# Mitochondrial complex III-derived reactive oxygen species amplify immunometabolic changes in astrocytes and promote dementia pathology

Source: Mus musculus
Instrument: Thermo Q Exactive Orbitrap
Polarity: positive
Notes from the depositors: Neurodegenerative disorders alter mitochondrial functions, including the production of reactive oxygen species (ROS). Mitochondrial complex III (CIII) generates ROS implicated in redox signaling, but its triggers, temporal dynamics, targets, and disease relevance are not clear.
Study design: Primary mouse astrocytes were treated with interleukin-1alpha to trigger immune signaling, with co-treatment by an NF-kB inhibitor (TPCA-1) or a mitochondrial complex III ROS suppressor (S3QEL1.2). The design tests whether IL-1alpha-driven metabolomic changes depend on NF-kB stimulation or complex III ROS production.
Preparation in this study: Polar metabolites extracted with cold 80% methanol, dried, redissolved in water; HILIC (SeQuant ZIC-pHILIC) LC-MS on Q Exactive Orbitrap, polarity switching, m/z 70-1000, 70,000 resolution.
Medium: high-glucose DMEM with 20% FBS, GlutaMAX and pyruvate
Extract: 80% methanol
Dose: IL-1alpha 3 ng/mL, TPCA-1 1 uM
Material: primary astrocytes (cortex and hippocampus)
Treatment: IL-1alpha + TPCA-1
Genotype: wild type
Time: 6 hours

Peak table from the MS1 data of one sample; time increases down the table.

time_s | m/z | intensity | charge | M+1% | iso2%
578 | 306.084 | 4.5e4 | - | - | -
578 | 388.057 | 4.3e4 | - | - | -
578 | 393.297 | 4.3e4 | - | - | -
578 | 149.027 | 4.0e4 | - | - | -
580 | 307.025 | 2.7e5 | - | - | -
580 | 390.105 | 2.7e5 | - | - | -
580 | 293.071 | 2.1e5 | 2 | 41 | -
580 | 383.103 | 2.0e5 | 1 | 21 | -
580 | 406.131 | 1.9e5 | 1 | 16 | -
580 | 250.050 | 1.8e5 | - | - | -
580 | 282.087 | 1.7e5 | 2 | 38 | -
580 | 407.075 | 1.6e5 | - | - | -
580 | 190.107 | 1.6e5 | - | - | -
580 | 273.107 | 1.5e5 | - | - | -
580 | 323.081 | 1.5e5 | - | - | -
580 | 212.568 | 1.5e5 | - | - | -
580 | 280.043 | 1.3e5 | - | - | -
580 | 307.062 | 1.2e5 | - | - | -
580 | 383.115 | 1.2e5 | - | - | -
580 | 443.124 | 9.7e4 | - | - | -
580 | 216.066 | 8.5e4 | - | - | -
580 | 219.026 | 8.4e4 | - | - | -
580 | 223.553 | 8.4e4 | - | - | -
580 | 306.029 | 7.8e4 | - | - | -
580 | 342.059 | 7.3e4 | - | - | -
580 | 239.138 | 6.2e4 | - | - | -
580 | 261.121 | 6.2e4 | - | - | -
580 | 419.079 | 5.9e4 | - | - | -
580 | 322.999 | 5.8e4 | - | - | -
580 | 304.056 | 4.9e4 | - | - | -
580 | 732.552 | 4.9e4 | - | - | -
580 | 788.614 | 4.5e4 | 1 | 48 | -
580 | 266.035 | 4.5e4 | - | - | -
580 | 282.040 | 4.4e4 | - | - | -
580 | 344.133 | 4.2e4 | - | - | -
580 | 406.079 | 4.0e4 | - | - | -
580 | 369.224 | 4.0e4 | - | - | -
580 | 210.079 | 3.9e4 | - | - | -
580 | 225.098 | 3.8e4 | - | - | -
580 | 786.599 | 3.8e4 | - | - | -
580 | 401.214 | 3.6e4 | - | - | -
580 | 495.075 | 3.4e4 | - | - | -
581 | 276.191 | 3.6e5 | 1 | 14 | -
581 | 180.086 | 2.4e5 | - | - | -
581 | 335.094 | 1.6e5 | - | - | -
581 | 147.022 | 1.1e5 | - | - | -
581 | 233.082 | 1.1e5 | - | - | -
581 | 231.582 | 9.6e4 | - | - | -
581 | 279.101 | 6.9e4 | - | - | -
581 | 194.084 | 6.9e4 | - | - | -
581 | 350.101 | 6.6e4 | - | - | -
581 | 193.064 | 6.6e4 | - | - | -
581 | 294.070 | 6.0e4 | - | - | -
581 | 231.145 | 5.1e4 | - | - | -
581 | 354.128 | 5.0e4 | - | - | -
581 | 143.018 | 4.5e4 | - | - | -
581 | 199.180 | 4.4e4 | - | - | -
581 | 332.145 | 4.3e4 | - | - | -
581 | 214.090 | 4.0e4 | - | - | -
581 | 145.049 | 3.4e4 | - | - | -
582 | 304.087 | 3.7e5 | 1 | 21 | -
582 | 199.001 | 3.3e5 | - | - | -
582 | 175.119 | 3.0e5 | - | - | -
582 | 114.066 | 2.3e5 | - | - | -
582 | 342.043 | 1.8e5 | 1 | 17 | -
582 | 147.076 | 1.8e5 | - | - | -
582 | 301.016 | 1.7e5 | - | - | -
582 | 481.079 | 1.5e5 | 1 | 31 | -
582 | 398.993 | 1.2e5 | - | - | -
582 | 148.060 | 9.4e4 | - | - | -
582 | 290.547 | 8.5e4 | - | - | -
582 | 392.192 | 6.1e4 | - | - | -
582 | 222.565 | 5.8e4 | - | - | -
582 | 173.128 | 5.5e4 | - | - | -
582 | 145.097 | 4.5e4 | - | - | -
582 | 131.081 | 4.2e4 | - | - | -
583 | 162.076 | 2.6e5 | - | - | -
583 | 147.113 | 1.9e5 | - | - | -
583 | 251.088 | 1.7e5 | - | - | -
583 | 331.590 | 1.6e5 | - | - | -
583 | 558.119 | 1.5e5 | - | - | -
583 | 200.996 | 1.4e5 | - | - | -
583 | 378.056 | 1.4e5 | - | - | -
583 | 782.566 | 1.0e5 | 1 | 60 | -
583 | 496.119 | 9.8e4 | - | - | -
583 | 170.062 | 7.9e4 | - | - | -
583 | 264.118 | 7.5e4 | - | - | -
583 | 283.099 | 6.7e4 | - | - | -
583 | 703.573 | 5.4e4 | - | - | -
583 | 71.071 | 5.3e4 | - | - | -
583 | 201.559 | 5.2e4 | - | - | -
584 | 468.140 | 4.3e5 | 1 | 16 | -
584 | 426.625 | 4.2e5 | 2 | 39 | -
584 | 181.569 | 3.4e5 | 2 | 22 | -
584 | 219.133 | 2.6e5 | - | - | -
584 | 573.158 | 2.4e5 | - | - | -
584 | 286.139 | 1.9e5 | - | - | -
584 | 358.456 | 1.8e5 | - | - | -
584 | 329.066 | 1.6e5 | - | - | -
584 | 241.559 | 1.5e5 | - | - | -
